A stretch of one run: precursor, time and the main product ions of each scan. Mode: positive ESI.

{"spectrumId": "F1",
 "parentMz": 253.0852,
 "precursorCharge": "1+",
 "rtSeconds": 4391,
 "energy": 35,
 "mz": [128.9961, 150.9187, 152.0502, 168.1422, 225.1841, 226.1095, 238.1546, 239.1575],
 "y": [12, 100, 28, 4, 5, 4, 25, 7]}

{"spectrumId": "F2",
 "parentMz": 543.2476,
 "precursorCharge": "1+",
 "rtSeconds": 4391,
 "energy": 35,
 "mz": [201.0889, 272.2101, 416.0522, 417.1310, 417.8494],
 "y": [6, 100, 8, 39, 11]}

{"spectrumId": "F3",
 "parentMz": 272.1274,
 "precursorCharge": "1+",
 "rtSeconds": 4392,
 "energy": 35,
 "mz": [134.9770, 136.0419, 173.0794, 201.0671, 202.0158, 202.9935, 204.0591],
 "y": [5, 4, 2, 95, 100, 3, 4]}

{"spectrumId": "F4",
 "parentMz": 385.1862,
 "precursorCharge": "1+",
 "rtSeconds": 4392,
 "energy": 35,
 "mz": [272.2396, 325.2046],
 "y": [100, 4]}

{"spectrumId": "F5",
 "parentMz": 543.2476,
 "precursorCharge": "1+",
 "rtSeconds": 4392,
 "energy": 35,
 "mz": [272.2066, 273.1985, 408.0704, 417.4131, 418.2344, 426.0466, 431.9752],
 "y": [13, 11, 6, 100, 16, 4, 2]}

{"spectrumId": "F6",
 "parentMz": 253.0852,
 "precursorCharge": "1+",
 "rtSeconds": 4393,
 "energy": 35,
 "mz": [129.0125, 129.9959, 150.9289, 152.1098, 154.0380, 178.9711, 197.0003, 198.1369, 225.1162, 226.1542, 238.0162, 239.1404],
 "y": [12, 5, 100, 13, 4, 4, 8, 5, 15, 4, 13, 4]}

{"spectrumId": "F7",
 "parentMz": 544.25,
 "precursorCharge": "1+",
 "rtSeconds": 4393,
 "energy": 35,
 "mz": [272.1333, 273.1081, 407.8060, 417.4521, 418.3464, 418.9857, 425.8847, 427.8130, 437.2963],
 "y": [11, 11, 2, 100, 10, 3, 3, 2, 2]}

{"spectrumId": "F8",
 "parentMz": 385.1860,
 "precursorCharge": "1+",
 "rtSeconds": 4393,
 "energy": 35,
 "mz": [272.1177, 325.2917],
 "y": [100, 3]}

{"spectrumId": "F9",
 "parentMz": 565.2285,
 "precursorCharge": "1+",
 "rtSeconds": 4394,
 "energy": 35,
 "mz": [294.1052],
 "y": [100]}

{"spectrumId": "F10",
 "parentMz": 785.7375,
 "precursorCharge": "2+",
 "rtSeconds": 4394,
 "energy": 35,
 "mz": [377.4608, 563.3980, 564.4125, 599.5061, 607.5799, 608.4890, 635.4109, 636.2308, 660.1037, 697.9982, 708.7708, 739.3749, 767.1852, 768.0411],
 "y": [24, 100, 19, 18, 63, 32, 82, 27, 29, 18, 18, 18, 25, 26]}

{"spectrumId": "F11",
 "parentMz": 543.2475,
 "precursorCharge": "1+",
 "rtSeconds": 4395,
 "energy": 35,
 "mz": [272.1772, 273.1874, 408.1602, 417.5095, 431.6823],
 "y": [13, 12, 3, 100, 4]}

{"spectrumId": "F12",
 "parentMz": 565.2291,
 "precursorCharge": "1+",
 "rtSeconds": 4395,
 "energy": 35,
 "mz": [294.1160],
 "y": [100]}

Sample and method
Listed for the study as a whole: food metagenome, blank sample
MS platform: LTQ-FT (Thermo Fisher Scientific)
Sample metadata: food: Pork sausage Vienna; organism: food metagenome
Data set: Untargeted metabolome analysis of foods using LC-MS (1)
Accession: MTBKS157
